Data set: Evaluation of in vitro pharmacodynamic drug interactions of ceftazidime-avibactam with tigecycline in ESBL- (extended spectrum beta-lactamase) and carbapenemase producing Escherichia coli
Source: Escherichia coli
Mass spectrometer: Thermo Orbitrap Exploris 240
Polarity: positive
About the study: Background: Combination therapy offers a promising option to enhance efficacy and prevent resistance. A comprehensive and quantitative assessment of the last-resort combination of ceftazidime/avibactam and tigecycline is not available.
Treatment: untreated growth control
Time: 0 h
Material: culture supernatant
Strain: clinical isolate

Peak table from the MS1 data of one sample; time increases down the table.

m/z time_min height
588.4325 1.01 7.8e6
413.2757 1.01 7.5e6
245.1858 1.03 1.8e8
328.2228 1.03 6.7e7
279.1700 1.03 3.0e7
316.2228 1.05 1.8e7
122.0810 1.05 1.5e7
100.0755 1.09 4.5e7
100.0756 1.14 4.0e7
116.0705 1.22 2.4e7
122.0810 1.23 1.6e7
116.0705 1.25 2.3e7
116.0705 1.34 2.2e7
332.3309 1.37 7.9e6
251.1500 1.49 7.4e7
241.1546 1.52 1.3e7
271.2014 1.54 4.2e7
158.1174 1.54 1.3e7
257.1857 1.55 5.1e7
305.1856 1.55 2.0e7
227.1389 1.55 1.8e7
291.1700 1.55 1.6e7
289.1580 1.55 8.9e6
354.2384 1.57 1.1e7
342.2020 1.69 1.9e8
255.1702 1.69 2.9e7
356.2178 1.69 2.8e7
321.1806 1.69 2.4e7
376.1863 1.69 2.3e7
218.2113 1.69 2.2e7
584.3283 1.69 1.8e7
118.0861 1.69 1.5e7
277.1179 1.69 1.5e7
155.0813 1.69 1.4e7
392.2541 1.69 1.4e7
374.1743 1.69 1.4e7
259.1650 1.69 1.3e7
316.1289 1.69 1.3e7
132.1017 1.69 1.3e7
307.1650 1.69 1.1e7
386.2284 1.69 1.0e7
261.1231 1.69 9.3e6
439.2548 1.69 8.5e6
360.1914 1.69 8.1e6
586.3804 1.71 2.0e7
358.2698 1.71 1.1e7
489.3067 1.71 1.1e7
412.2228 1.71 7.4e6
245.0953 1.72 2.6e7
181.0970 1.72 1.0e7
489.2736 1.72 9.1e6
329.2261 1.74 7.6e6
441.3068 1.75 8.6e7
199.1076 1.75 1.4e7
116.0705 1.77 2.1e7
385.1967 1.80 1.2e7
88.1119 1.83 9.5e6
289.1544 1.85 2.7e7
245.0953 1.88 1.6e7
241.1546 1.92 1.7e7
485.2602 1.95 5.5e7
243.1338 1.97 5.8e7
116.0705 2.02 2.6e7
376.2228 2.06 8.2e6
227.1753 2.08 1.3e7
344.2540 2.09 2.8e8
687.5006 2.09 4.6e7
594.3966 2.09 8.9e6
116.0705 2.11 3.5e7
572.4010 2.12 8.8e6
685.4849 2.14 3.2e7
122.0810 2.17 1.4e7
116.0705 2.19 2.9e7
683.4691 2.20 2.5e7
342.2384 2.22 2.4e8
279.1700 2.26 1.6e8
136.0616 2.30 2.5e7
116.0705 2.30 2.1e7
371.1811 2.36 1.4e7
427.2913 2.39 2.1e7
116.0705 2.42 2.4e7
313.1545 2.45 1.4e7
615.3591 2.45 1.1e7
99.0916 2.45 8.0e6
245.1858 2.47 6.6e8
86.0963 2.48 1.9e7
275.1388 2.50 1.1e7
116.0705 2.51 2.2e7
330.2385 2.54 1.0e7
439.2912 2.56 8.0e7
413.2756 2.57 2.5e7
137.0456 2.65 9.1e6
251.1500 2.67 2.4e8
328.2227 2.70 2.4e8
655.4381 2.73 2.0e7
369.1654 2.79 1.5e7
116.0705 2.81 2.1e7
122.0811 2.82 1.0e7
279.1700 2.84 1.7e8
252.1534 2.90 3.0e7
471.2446 2.92 1.0e7
491.2860 3.01 2.2e7
265.1544 3.03 1.6e8
394.2334 3.03 3.1e7
104.1069 3.10 1.5e7
116.0705 3.12 2.1e7
114.0660 3.15 2.8e7
104.1068 3.18 2.8e7
314.2072 3.18 7.7e6
114.0660 3.19 2.8e7
132.1017 3.19 7.4e6
263.1421 3.23 6.8e7
122.0810 3.24 1.2e7
104.1069 3.26 4.1e7
269.1064 3.27 3.8e7
104.1069 3.33 8.8e7
104.1069 3.38 1.1e8
544.3699 3.40 1.0e7
116.0705 3.44 2.3e7
297.1265 3.44 7.3e6
403.1497 3.47 1.0e7
132.1017 3.51 9.1e6
631.4379 3.52 8.6e6
104.1068 3.54 1.9e8
199.1440 3.54 9.6e6
316.2226 3.55 1.1e8
336.1914 3.63 2.9e7
546.3856 3.63 1.4e7
247.1075 3.63 9.6e6
231.1760 3.63 8.5e6
231.1700 3.66 9.5e8
72.0806 3.66 2.0e7
237.1343 3.68 1.4e7
231.1776 3.69 7.9e6
130.0973 3.71 1.4e7
270.1921 3.72 2.6e8
235.1186 3.72 8.2e7
70.0650 3.74 8.9e6
231.1624 3.74 7.8e6
86.0963 3.81 2.3e7
116.0705 3.81 2.1e7
122.0810 3.83 1.2e7
314.2071 3.88 4.0e7
304.1765 3.88 1.8e7
122.0810 3.88 1.1e7
326.2071 3.92 1.8e7
132.1017 3.95 4.0e7
122.0810 3.95 1.2e7
116.0705 3.97 2.1e7
229.1544 4.08 7.6e8
510.3281 4.08 1.4e7
70.0650 4.11 7.4e6
132.1017 4.14 5.8e7
70.0650 4.16 7.7e6
265.1544 4.17 8.2e7
263.1423 4.17 3.1e7
360.1915 4.22 1.1e7
70.0650 4.23 1.1e7
229.1603 4.25 1.3e7
622.3801 4.25 1.2e7
231.1612 4.25 7.5e6
132.1017 4.26 6.6e7
394.2334 4.26 2.0e7
229.1544 4.29 1.7e9
230.1516 4.29 1.3e7
70.0650 4.29 1.2e7
276.1703 4.33 1.2e7
70.0638 4.34 1.1e7
166.0861 4.37 3.9e7
86.0963 4.37 3.2e7
120.0806 4.37 8.1e6
514.3229 4.42 2.8e7
470.2968 4.42 1.3e7
242.1860 4.45 1.5e8
560.3646 4.45 2.3e7
86.0963 4.46 4.6e7
132.1017 4.48 1.4e8
573.3961 4.48 1.2e7
333.2210 4.50 7.7e6
116.0705 4.51 2.1e7
166.0860 4.53 1.3e8
231.1125 4.53 1.6e7
332.2176 4.54 5.3e7
133.1050 4.56 1.2e7
116.0704 4.59 2.2e7
295.1647 4.62 1.5e8
132.1017 4.63 1.9e8
249.1266 4.65 1.7e7
166.0860 4.68 4.8e8
86.0963 4.71 7.0e7
594.3489 4.73 2.1e7
120.0806 4.74 1.3e8
166.0861 4.76 5.8e8
70.0638 4.76 1.0e7
86.0963 4.77 8.9e7
263.1479 4.77 9.2e6
263.1459 4.77 8.7e6
525.2701 4.77 8.0e6
132.1017 4.79 2.6e8
172.1062 4.79 1.4e7
121.0840 4.79 1.1e7
263.1387 4.80 1.3e9
167.0894 4.80 6.0e7
264.1360 4.80 7.9e6
304.1764 4.82 2.0e8
86.0963 4.85 1.8e8
231.1127 4.88 1.0e7
132.1017 4.91 6.7e8
87.0996 4.91 1.2e7
256.1766 4.94 2.8e8
139.1189 4.96 9.1e6
86.0963 4.97 3.0e8
133.1050 4.99 6.1e7
116.0705 4.99 2.0e7
132.1017 5.01 9.4e8
86.0963 5.01 3.5e8
139.1189 5.01 1.1e7
329.1492 5.02 4.8e7
254.1609 5.05 3.8e8
132.1032 5.05 1.7e7
371.2286 5.08 1.1e7
86.0963 5.10 2.5e8
122.0810 5.18 1.2e7
260.1425 5.19 1.9e7
276.1703 5.22 1.4e8
116.0705 5.24 2.0e7
120.0806 5.25 7.9e6
320.1634 5.27 4.2e7
360.2126 5.27 8.8e6
129.1021 5.28 9.8e6
301.1292 5.31 1.5e7
411.2599 5.33 9.7e6
217.1544 5.34 1.7e8
72.0806 5.34 8.1e6
116.0704 5.36 2.0e7
374.2282 5.36 1.3e7
86.0963 5.39 1.6e8
534.3493 5.39 8.9e6
228.1704 5.42 1.3e8
545.3651 5.44 2.8e7
311.1024 5.44 9.1e6
318.2019 5.45 1.4e8
635.3965 5.45 2.4e7
356.1579 5.45 1.7e7
312.1915 5.45 1.6e7
532.3335 5.45 1.5e7
187.1076 5.45 1.5e7
159.1127 5.45 1.1e7
340.1839 5.45 8.2e6
132.1017 5.47 4.3e8
86.0963 5.47 1.9e8
118.0861 5.47 3.8e7
415.2548 5.47 2.3e7
543.3495 5.47 1.2e7
139.1189 5.48 1.2e7
86.0963 5.50 1.7e8
118.0861 5.51 5.7e7
132.1017 5.53 3.9e8
166.0861 5.56 2.4e7
122.0810 5.56 1.3e7
226.1548 5.59 1.5e8
249.1265 5.62 6.8e7
295.1648 5.64 1.5e8
166.0861 5.71 1.9e7
254.1609 5.73 6.1e7
371.2398 5.73 3.1e7
118.0861 5.76 2.2e8
188.0704 5.78 1.6e7
235.1650 5.78 1.6e7
119.0894 5.78 1.2e7
332.2176 5.79 1.4e7
188.0704 5.81 2.1e7
205.0970 5.82 1.1e7
215.1387 5.85 1.1e9
70.0650 5.85 1.1e7
532.3332 5.85 9.2e6
215.1333 5.88 9.3e6
295.1649 5.90 9.2e6
146.1174 5.93 7.7e6
281.1492 5.94 7.8e7
104.0527 5.96 8.5e6
116.0704 5.99 2.1e7
564.3054 5.99 1.8e7
86.0963 6.01 1.9e7
122.0810 6.01 1.3e7
247.1108 6.04 3.2e8
350.1740 6.04 1.1e8
133.0316 6.04 4.3e7
596.2774 6.04 3.2e7
201.1232 6.04 7.5e6
104.0527 6.07 2.4e7
118.0861 6.07 1.2e7
388.1300 6.07 9.1e6
306.1479 6.08 1.5e7
498.3028 6.08 8.6e6
156.0719 6.10 8.7e6
635.3421 6.10 8.2e6
104.0527 6.12 2.7e7
150.0581 6.13 2.9e8
133.0316 6.13 6.3e7
324.1316 6.13 9.8e6
286.1757 6.15 3.2e8
571.3441 6.15 3.2e7
489.2370 6.15 9.5e6
122.0810 6.16 1.1e7
203.1388 6.19 1.2e8
204.1422 6.19 1.2e7
295.1761 6.21 1.2e7
86.0963 6.22 1.7e7
374.2283 6.25 1.6e7
226.1548 6.29 5.5e7
116.0704 6.33 2.5e7
166.0861 6.33 2.2e7
115.0864 6.33 1.9e7
279.1336 6.35 1.5e7
360.2125 6.36 1.4e8
237.1231 6.36 9.4e7
116.0705 6.36 2.5e7
286.2122 6.36 9.5e6
342.2021 6.36 9.1e6
115.0864 6.38 3.4e7
146.0922 6.41 9.0e6
233.1493 6.43 3.2e8
118.0861 6.43 3.6e7
72.0806 6.43 2.1e7
314.2184 6.43 7.6e6
166.0861 6.44 1.4e7
146.0923 6.44 1.3e7
392.1848 6.47 8.2e6
72.0806 6.49 5.0e7
115.0865 6.49 4.1e7
118.0861 6.50 8.5e7
320.1965 6.50 7.4e6
72.0806 6.52 6.2e7
203.1388 6.52 5.0e7
118.0861 6.55 3.2e8
72.0806 6.55 8.0e7
394.1970 6.55 1.4e7
440.2500 6.55 1.1e7
267.1337 6.56 3.3e7
101.0596 6.56 1.4e7
72.0806 6.58 1.1e8
101.0596 6.61 5.3e7
118.0861 6.63 4.0e8
101.0596 6.63 4.8e7
116.0705 6.63 4.0e7
100.0756 6.63 2.6e7
304.1864 6.63 2.3e7
72.0806 6.66 1.6e8
72.0806 6.67 1.9e8
358.1970 6.67 2.7e7
295.1762 6.67 1.6e7
100.0757 6.67 9.6e6
316.1864 6.67 7.4e6
130.0861 6.69 7.4e6
118.0860 6.71 2.9e8
72.0806 6.72 1.7e8
70.0650 6.72 7.5e7
116.0703 6.78 1.1e9
70.0650 6.78 1.3e8
116.0704 6.80 1.4e9
497.2712 6.80 2.2e7
70.0650 6.83 1.8e8
116.0680 6.83 1.0e7
343.1972 6.87 1.8e7
121.0871 6.87 8.3e6
70.0650 6.89 1.9e8
360.2125 6.89 1.8e8
117.0736 6.89 8.2e7
281.1492 6.89 6.0e7
719.4173 6.89 2.0e7
382.1945 6.89 1.4e7
424.2074 6.89 7.8e6
116.0704 6.90 1.5e9
70.0650 6.92 1.9e8
158.0922 6.93 1.5e7
116.0704 6.95 1.3e9
70.0650 6.95 1.5e8
358.1969 6.95 1.3e8
233.1494 6.97 5.2e7
86.0963 6.98 1.1e7
387.2236 6.98 8.6e6
118.0860 7.00 2.9e7
162.1123 7.01 9.2e7
116.0718 7.01 1.7e7
72.0806 7.03 1.7e7
223.1076 7.04 1.2e7
279.1372 7.04 9.0e6
228.1453 7.07 3.5e7
150.0581 7.07 8.1e6
424.2076 7.09 1.6e7
221.0953 7.13 3.0e7
300.2028 7.15 9.0e6
72.0806 7.17 1.5e7
441.2341 7.18 2.2e7
189.1232 7.20 1.3e8
118.0861 7.20 2.7e7
320.1713 7.21 7.3e7
86.0963 7.21 1.1e7
279.1336 7.23 3.9e8
